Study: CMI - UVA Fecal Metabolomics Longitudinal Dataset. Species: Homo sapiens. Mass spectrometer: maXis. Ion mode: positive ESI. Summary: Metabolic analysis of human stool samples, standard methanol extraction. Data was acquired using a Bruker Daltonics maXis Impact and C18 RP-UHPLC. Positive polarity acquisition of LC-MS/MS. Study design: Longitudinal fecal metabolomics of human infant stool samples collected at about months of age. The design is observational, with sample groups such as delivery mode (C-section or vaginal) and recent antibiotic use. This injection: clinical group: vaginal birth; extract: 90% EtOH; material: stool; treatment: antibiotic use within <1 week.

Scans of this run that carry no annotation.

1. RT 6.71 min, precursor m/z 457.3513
81.0693(133)
85.0638(82)
91.0534(125)
93.0697(85)
107.0864(129)
121.0618(82)
127.0369(82)
130.0756(77)
131.0820(96)
135.1169(101)
137.1328(75)
145.0951(106)
147.1146(82)
153.0891(93)
163.0744(75)
181.0995(114)
183.1158(93)
189.1220(88)
235.0979(99)
245.2293(154)
283.2007(97)
325.2891(110)
425.3402(156)
439.3481(200)
440.3637(80)
455.3125(81)
455.3937(93)
457.3507(999)

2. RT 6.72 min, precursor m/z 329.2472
81.0683(205)
85.1019(139)
91.0527(191)
92.0639(143)
93.0706(153)
95.0705(141)
97.1025(171)
98.9840(161)
105.0333(137)
105.0687(179)
107.0872(250)
109.1005(191)
119.0853(175)
121.1007(133)
128.0600(143)
131.0847(143)
133.1037(278)
135.0853(161)
137.0969(153)
145.1016(171)
147.1132(183)
149.0579(252)
173.1335(125)
177.1667(147)
207.1468(165)
215.1763(157)
313.2717(141)
329.2504(999)

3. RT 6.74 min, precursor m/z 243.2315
81.0706(505)
83.0838(231)
85.1018(396)
89.0620(287)
93.0707(116)
102.0654(147)
103.0731(168)
111.0816(277)
121.0878(123)
135.1172(133)
144.1129(116)
150.1177(133)
153.1251(235)
159.0092(154)
163.1534(235)
167.1458(123)
172.1257(133)
172.9927(172)
173.1612(130)
177.1646(123)
178.1684(133)
179.1790(116)
191.1709(133)
203.0212(140)
205.1996(154)
213.9589(119)
223.2082(407)
243.2338(999)

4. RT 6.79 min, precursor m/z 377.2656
95.0868(241)
96.9240(101)
99.1187(140)
111.1151(101)
116.9874(79)
118.0655(99)
122.1149(82)
123.1179(89)
128.0577(82)
137.0619(84)
151.0621(82)
170.9911(99)
175.1086(72)
185.1353(84)
191.0711(84)
207.1400(72)
215.8973(87)
220.1529(96)
251.0865(72)
261.2338(87)
263.2293(77)
278.1108(82)
303.2323(123)
357.6936(99)
361.0982(72)
375.2519(72)
375.3136(142)
377.2670(999)

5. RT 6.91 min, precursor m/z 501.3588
95.0855(50)
97.0667(34)
101.0574(30)
115.0714(29)
115.9658(27)
119.0817(46)
133.0991(27)
138.0297(30)
151.1122(27)
152.9831(29)
153.1327(32)
158.1290(33)
169.1060(36)
192.0044(29)
193.9087(28)
233.1166(31)
267.1895(30)
285.1443(29)
288.1223(40)
325.2803(36)
327.2285(31)
354.1871(27)
419.3067(27)
447.8555(28)
498.3544(46)
499.3016(63)
499.3419(60)
501.3622(999)

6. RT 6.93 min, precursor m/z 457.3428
79.0546(70)
81.0334(35)
107.0836(51)
123.0391(55)
133.0875(50)
145.0675(39)
167.0104(35)
167.1047(37)
175.1599(41)
205.0978(47)
211.8582(39)
222.0749(41)
227.0307(48)
251.1181(59)
255.1729(41)
259.1725(35)
271.1367(41)
324.2863(38)
336.2987(39)
356.3103(37)
369.3182(101)
401.3419(78)
425.3383(99)
437.3435(92)
439.3187(104)
443.3474(42)
455.3532(83)
457.3488(999)

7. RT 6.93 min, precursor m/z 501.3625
93.0676(44)
107.0858(68)
115.0551(48)
123.1158(44)
131.0691(49)
139.1118(44)
144.0750(68)
157.0679(48)
173.1305(84)
189.1125(58)
223.0290(44)
241.0364(60)
249.9912(46)
264.9944(46)
300.1562(93)
305.1303(52)
357.2382(52)
367.9083(44)
377.1941(57)
413.2168(45)
436.3470(54)
498.2905(87)
498.3451(135)
499.2056(44)
499.2565(46)
499.3480(90)
499.3952(44)
501.3618(999)

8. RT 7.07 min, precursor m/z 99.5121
78.9987(254)
88.0009(426)
89.0005(491)
93.0003(176)
97.0092(999)
98.0009(168)

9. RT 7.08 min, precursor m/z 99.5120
79.9311(60)
87.0042(139)
88.0048(294)
89.0017(165)
97.0068(999)
98.0069(149)

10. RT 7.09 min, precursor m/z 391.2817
89.0148(50)
95.0871(75)
125.0217(73)
128.0729(53)
130.9926(40)
137.1307(41)
149.0208(38)
150.0309(38)
150.9538(61)
153.9312(56)
179.1052(41)
207.1267(73)
212.9842(37)
225.0715(58)
234.1410(43)
247.0567(50)
255.1387(72)
277.1364(46)
297.0960(79)
299.0656(55)
303.2297(107)
343.2845(47)
344.3027(46)
351.1822(70)
353.2904(43)
359.0706(44)
389.2482(37)
391.2809(999)

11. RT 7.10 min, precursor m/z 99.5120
79.0008(198)
84.9958(220)
88.0051(718)
89.0016(128)
97.0092(999)
98.0077(97)

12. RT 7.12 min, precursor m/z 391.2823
114.9618(78)
120.0779(55)
121.0631(60)
123.0875(58)
146.0939(80)
149.0209(110)
153.0243(53)
155.0112(48)
173.1266(57)
176.0515(57)
217.1982(83)
222.1419(52)
229.0188(81)
229.0506(101)
238.1292(81)
249.1734(57)
252.0921(88)
264.2719(63)
265.9735(63)
303.2293(83)
316.2581(48)
326.7232(50)
327.2083(47)
335.3110(50)
363.2116(47)
374.2090(81)
389.2306(111)
391.2798(999)

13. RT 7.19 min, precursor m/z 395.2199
93.0685(187)
116.9710(326)
130.9986(198)
132.0978(142)
135.1098(120)
140.9853(166)
147.1188(138)
148.9892(122)
152.9937(172)
158.9958(118)
169.0088(122)
173.0084(234)
174.9875(210)
179.0052(241)
189.0056(453)
190.9977(150)
191.0220(181)
193.0120(163)
199.0002(144)
209.0770(123)
306.2830(226)
313.1706(346)
315.1579(137)
325.2956(127)
331.1810(223)
349.1899(761)
367.1998(999)
369.1943(140)

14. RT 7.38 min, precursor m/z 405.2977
94.1043(10)
97.0644(8)
101.0582(15)
105.0358(17)
110.1026(10)
113.1312(8)
118.0867(9)
123.1246(10)
125.0572(37)
149.0617(8)
155.0101(9)
163.0755(16)
167.8792(8)
191.0689(11)
194.1120(10)
195.0976(8)
197.1464(9)
220.1317(9)
223.1140(8)
240.0465(8)
267.1453(9)
292.6913(11)
303.2312(114)
304.2318(21)
339.2163(11)
364.1982(8)
395.1996(10)
405.2980(999)

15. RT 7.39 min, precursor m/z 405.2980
81.0686(17)
95.0832(17)
120.0815(26)
123.0977(18)
125.0571(37)
135.1154(19)
138.1346(17)
149.0576(18)
161.0984(47)
163.0778(82)
189.0871(19)
191.1125(18)
196.0979(16)
216.0358(16)
217.1287(20)
221.1138(19)
223.0115(19)
255.0985(16)
303.2272(103)
306.2809(45)
324.2911(18)
327.8148(17)
362.3188(21)
367.3249(16)
373.1312(17)
375.7992(25)
379.1205(20)
405.2983(999)

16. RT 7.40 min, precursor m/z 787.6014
129.0917(322)
143.0000(56)
163.0681(51)
163.1494(52)
167.0130(57)
184.0588(74)
184.2003(53)
209.1113(49)
221.9883(55)
269.0188(66)
316.2224(51)
329.0933(49)
339.1959(70)
389.2276(51)
405.2990(999)
406.3015(278)
449.7560(59)
458.7844(56)
481.3705(89)
523.3572(64)
659.9069(52)
717.7151(67)
784.8979(62)
785.3488(55)
785.4106(62)
785.4713(268)
785.5579(149)
787.6104(85)

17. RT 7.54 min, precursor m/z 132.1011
86.0957(999)
89.0000(89)
97.0081(57)
108.9886(86)
110.0160(113)
111.0166(42)
114.0860(86)
115.9627(237)
117.9681(123)
121.9597(72)
126.9687(47)
132.1040(269)

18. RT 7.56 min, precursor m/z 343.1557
93.0696(148)
95.0844(76)
99.0792(80)
104.9140(76)
105.0335(745)
106.0341(132)
109.0980(61)
115.9620(52)
126.9697(82)
150.9693(52)
163.0174(65)
163.0748(999)
164.0842(132)
166.0585(63)
174.9886(93)
176.9644(50)
184.0681(74)
189.1255(70)
191.1811(41)
231.0676(122)
248.9191(59)
259.9923(70)
268.0989(65)
271.0553(72)
281.0694(89)
283.0244(59)
341.1695(63)
341.2567(130)

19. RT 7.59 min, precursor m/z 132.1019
84.9359(38)
86.0950(999)
87.0977(164)
98.0065(85)
114.9546(82)
115.9655(228)
116.9694(79)
117.9947(59)
120.9668(190)
132.1046(551)

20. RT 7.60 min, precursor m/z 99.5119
78.9986(124)
83.0521(44)
88.0036(570)
89.0010(174)
97.0090(999)
98.0080(243)

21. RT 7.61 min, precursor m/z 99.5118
78.9970(142)
82.0653(29)
88.0038(540)
89.0017(173)
97.0099(999)

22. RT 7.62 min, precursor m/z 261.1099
116.9703(89)
117.9581(64)
133.0504(79)
143.0023(82)
167.8663(64)
174.8756(147)
185.8664(49)
192.8706(159)
194.0097(98)
202.8646(89)
211.0035(43)
218.0291(73)
238.8822(86)
261.1106(999)

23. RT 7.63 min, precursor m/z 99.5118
79.0004(189)
87.0079(83)
88.0014(274)
89.0023(252)
92.9471(50)
93.0033(77)
96.0103(79)
97.0090(999)
98.0017(89)

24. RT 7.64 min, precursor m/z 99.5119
78.9979(124)
84.9484(128)
88.0030(916)
89.0004(131)
97.0093(999)
98.0061(310)

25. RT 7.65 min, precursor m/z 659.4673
115.0750(117)
117.0955(134)
157.1062(120)
157.1222(194)
159.1137(98)
175.1367(108)
176.1357(189)
177.1232(93)
186.1250(187)
187.1159(96)
197.0865(113)
261.1128(103)
265.0904(101)
291.2223(151)
305.1541(134)
313.2085(108)
337.1009(156)
389.2509(160)
396.3150(139)
406.7956(115)
425.3762(141)
448.2900(110)
468.3158(101)
505.3339(321)
564.3813(156)
608.7441(96)
657.4914(319)
659.4688(999)

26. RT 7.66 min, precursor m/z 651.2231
81.0666(37)
85.0629(45)
87.0418(44)
108.0862(227)
115.0754(57)
117.0927(108)
135.1162(39)
137.1048(106)
142.1579(39)
157.1239(58)
164.0078(39)
166.1262(52)
175.1322(64)
203.1079(45)
204.1554(51)
215.1468(45)
233.1842(50)
261.1896(38)
264.2725(47)
289.1438(39)
337.1057(999)
338.1093(127)
425.3442(68)
443.3551(72)
447.3103(41)
648.4277(65)
649.4126(42)
649.4538(44)

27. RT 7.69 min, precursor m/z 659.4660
81.0307(193)
117.1019(113)
134.0916(116)
157.1035(457)
158.1027(135)
174.0753(113)
175.1314(226)
217.1868(118)
225.0760(129)
233.1757(297)
239.0902(149)
244.1646(149)
261.1381(121)
273.1855(121)
275.2725(124)
313.2084(124)
331.2090(165)
389.2572(146)
403.0085(129)
425.3644(129)
430.3076(118)
447.3044(135)
563.3859(138)
608.7216(124)
630.4001(118)
639.5311(132)
657.4821(360)
659.4727(999)

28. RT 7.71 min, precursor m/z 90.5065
79.0004(241)
79.9983(248)
83.9956(305)
88.0036(744)
89.0027(999)

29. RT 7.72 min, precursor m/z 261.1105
82.0761(51)
84.0771(75)
115.9616(126)
116.9734(98)
127.1014(121)
135.0797(163)
220.8864(163)
239.8727(163)
243.8856(84)
261.1134(999)

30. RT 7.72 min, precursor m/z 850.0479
109.0326(62)
123.1159(45)
160.9698(53)
175.9845(65)
189.1634(50)
208.9646(63)
212.9152(69)
236.9632(59)
245.9324(60)
246.9225(45)
264.2733(46)
265.2618(48)
283.2643(79)
319.1392(49)
319.9418(61)
355.3048(45)
359.9485(73)
404.1736(47)
460.6935(48)
471.9180(46)
543.9680(49)
562.3702(45)
675.9846(151)
693.9477(49)
808.0024(999)
808.9996(232)
847.5880(50)
850.0506(125)

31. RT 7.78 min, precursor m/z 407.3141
77.0396(96)
109.0977(27)
129.0857(49)
132.1024(74)
137.0771(76)
147.1187(66)
159.1131(66)
160.1199(69)
161.9121(64)
188.9754(64)
190.1654(118)
197.1489(88)
208.0732(54)
267.0840(86)
293.2844(61)
340.2132(69)
388.8070(61)
390.6554(86)
391.2646(56)
405.0243(54)
405.1617(71)
405.2639(76)
405.3851(52)
407.3151(999)

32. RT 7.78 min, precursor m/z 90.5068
88.0046(666)
89.0039(999)

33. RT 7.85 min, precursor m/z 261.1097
119.9754(132)
127.9910(114)
137.9666(159)
157.9675(170)
164.9727(114)
166.9697(148)
167.0048(132)
167.9958(166)
170.9906(64)
192.8708(83)
208.0205(110)
210.8882(136)
212.8764(121)
216.1135(204)
219.0998(68)
221.9991(98)
228.1523(148)
230.8654(216)
231.8633(45)
234.0578(79)
244.8925(132)
256.8870(144)
258.8782(98)
261.1107(999)

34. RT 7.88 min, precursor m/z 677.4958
79.0644(137)
87.0458(261)
108.0847(961)
110.0327(162)
117.0891(970)
136.1057(137)
137.0756(137)
137.1086(410)
146.1132(191)
159.1387(165)
166.1295(200)
175.1343(226)
193.1483(162)
209.0804(130)
233.1862(156)
291.2155(134)
314.2151(134)
334.2183(165)
337.1054(913)
365.1355(999)
366.1369(264)
425.3146(172)
431.7030(150)
538.5234(305)
592.2239(146)
674.4888(235)
675.4481(274)
675.5027(258)

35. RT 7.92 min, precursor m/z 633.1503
87.0432(47)
171.1178(31)
209.1146(34)
211.0670(32)
223.0616(79)
224.0657(57)
225.0452(76)
225.0647(60)
226.0445(38)
226.0589(38)
228.0642(32)
263.2034(41)
267.9927(43)
301.0662(62)
355.0689(128)
356.0669(41)
357.0662(60)
371.1230(56)
372.1002(34)
373.0997(123)
374.1002(48)
412.3651(34)
470.7938(34)
556.3146(35)
630.4623(34)
631.3710(33)
631.4522(93)
633.1509(999)

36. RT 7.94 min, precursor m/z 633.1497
99.0799(52)
111.1155(68)
151.0242(48)
169.0549(49)
176.1157(51)
188.0876(46)
208.0312(119)
225.0392(71)
225.0632(127)
226.0421(56)
227.0335(86)
249.1691(80)
264.2752(58)
267.0309(47)
268.9939(95)
291.2736(48)
299.0786(57)
300.0463(59)
301.1671(61)
372.1002(81)
373.0975(90)
489.2798(55)
494.4879(71)
629.4653(75)
631.3496(50)
631.3893(87)
631.4396(48)
633.1505(999)

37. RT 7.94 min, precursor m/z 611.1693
173.1022(190)
207.0292(226)
223.0644(999)
225.0459(819)
248.9840(270)
250.9642(323)
264.2032(166)
266.9970(356)
268.9772(346)
283.0293(386)
285.0071(320)
324.9854(193)
325.9856(170)
355.0658(896)
356.0656(450)
359.0312(466)
360.0348(160)
361.0493(206)
367.3229(170)
371.0995(736)
373.0876(313)
415.1259(193)
429.0788(173)
429.1004(203)
607.9132(163)
609.3681(593)
609.4669(183)
609.5246(203)

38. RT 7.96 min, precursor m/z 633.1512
85.0296(130)
95.0883(178)
105.0717(127)
119.0868(181)
121.1021(251)
164.0441(127)
189.0895(115)
207.0412(200)
225.0397(127)
227.0489(121)
227.1490(124)
239.1047(188)
283.0368(127)
299.0592(169)
300.0536(207)
343.0964(121)
354.2263(127)
357.0651(159)
371.0201(137)
372.0921(118)
373.0992(318)
423.3604(118)
494.4546(239)
601.4230(137)
630.4915(191)
631.4314(210)
631.4691(146)
633.1489(999)

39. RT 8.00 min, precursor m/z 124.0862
83.0582(55)
101.9432(42)
115.9665(120)
116.9735(104)
124.0867(999)

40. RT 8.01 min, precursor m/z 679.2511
81.0687(93)
101.0966(60)
165.0944(100)
170.1149(79)
175.1349(77)
180.0760(60)
209.0773(62)
284.3097(68)
289.1820(60)
308.2999(176)
309.3004(67)
311.0501(64)
337.1061(554)
338.1117(143)
349.2038(64)
357.2095(68)
365.1352(999)
366.1434(404)
504.4917(62)
520.5012(209)
520.5484(74)
521.5237(83)
536.5154(93)
538.4644(151)
538.5183(678)
539.5243(275)
540.5244(97)
622.4215(102)

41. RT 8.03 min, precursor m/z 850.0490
175.9886(44)
216.9465(36)
227.9276(64)
235.0741(29)
243.9400(32)
246.9204(31)
248.9106(61)
299.9280(32)
300.2940(38)
301.2991(39)
319.9291(38)
329.9839(34)
359.9381(34)
507.3555(30)
543.9488(55)
583.9719(29)
592.0192(36)
655.9822(46)
675.9819(126)
683.6307(69)
684.6501(30)
685.6506(35)
758.5054(29)
807.9336(37)
808.0024(999)
809.0051(100)
847.5553(30)
850.0422(59)

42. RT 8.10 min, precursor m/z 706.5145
87.0428(44)
95.0532(24)
97.0641(27)
99.0799(34)
108.0852(177)
115.0728(135)
117.0886(94)
124.9996(110)
137.1064(101)
157.1253(48)
166.1095(23)
166.1304(84)
175.1328(142)
176.1348(29)
184.0735(999)
185.0737(87)
204.1537(37)
233.1723(46)
308.2203(29)
309.2295(45)
365.1405(137)
367.1385(37)
367.2726(25)
425.3104(23)
483.3578(30)
702.9562(35)
703.5184(37)
703.5856(44)

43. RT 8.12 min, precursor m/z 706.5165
86.0948(81)
87.0411(83)
99.0808(63)
108.0844(209)
115.0750(139)
117.0902(200)
125.0008(111)
137.1078(143)
157.1226(41)
166.0621(37)
166.1295(81)
173.1077(23)
175.1370(58)
176.1433(23)
184.0730(999)
215.1579(25)
233.1694(56)
309.2200(23)
365.1351(116)
366.1378(28)
382.7772(26)
400.2754(29)
425.3180(23)
631.5891(22)
642.4466(25)
702.9673(28)
703.5808(48)
704.5698(24)

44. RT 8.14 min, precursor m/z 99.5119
78.9985(228)
82.0641(113)
84.9463(65)
88.0033(731)
92.9532(89)
97.0090(999)
97.9333(96)
98.0044(393)

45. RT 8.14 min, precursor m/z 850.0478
95.0515(52)
139.9831(39)
162.0996(41)
164.9607(50)
167.9402(52)
183.9486(50)
225.9294(80)
227.9263(53)
243.9466(103)
245.9366(46)
246.9241(88)
250.2532(55)
254.9704(40)
258.9264(49)
264.2692(52)
299.9271(89)
319.9343(51)
337.9402(40)
488.4883(58)
523.9540(42)
543.9613(63)
675.9850(111)
688.6285(42)
695.9865(42)
774.4745(43)
808.0018(999)
808.9999(240)
850.0517(116)

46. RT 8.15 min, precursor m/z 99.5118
78.9954(209)
87.8916(104)
88.0028(999)
89.0015(446)
92.9479(82)
97.0098(980)
98.0064(411)

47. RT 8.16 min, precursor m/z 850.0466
95.0840(53)
127.9788(45)
165.9455(54)
167.9376(49)
192.1771(45)
205.9258(44)
208.9662(64)
227.9269(163)
228.9099(49)
235.9753(47)
236.9553(66)
243.9400(42)
246.9223(65)
289.9359(42)
297.8082(42)
354.1917(46)
389.2764(39)
403.9589(47)
506.4934(48)
543.9390(46)
543.9707(78)
655.9786(78)
684.6395(57)
807.8593(74)
808.0031(999)
809.0110(167)
810.0157(83)
850.0402(81)

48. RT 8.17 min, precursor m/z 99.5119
78.9982(330)
82.0653(60)
84.9382(81)
88.0038(579)
89.0029(220)
95.9204(71)
97.0094(999)
98.0000(137)

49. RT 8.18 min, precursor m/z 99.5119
78.9022(45)
78.9969(176)
83.9971(125)
84.9459(59)
88.0051(197)
89.0021(80)
93.0047(101)
97.0084(999)

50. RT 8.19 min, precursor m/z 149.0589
95.0490(240)
105.0326(922)
115.9313(62)
116.9713(365)
117.9612(133)
132.0793(47)
149.0569(999)

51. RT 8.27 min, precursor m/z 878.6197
95.0859(23)
236.2358(23)
252.2679(214)
253.2688(25)
264.2698(968)
265.2714(267)
266.2475(27)
266.2796(43)
272.2564(33)
282.2772(106)
283.2841(26)
506.4960(95)
507.4917(21)
518.4946(252)
519.4951(130)
520.5179(31)
536.5040(999)
537.5072(387)
538.5114(70)
554.5162(36)
698.5594(50)
860.6163(441)
861.6126(222)
862.6161(81)
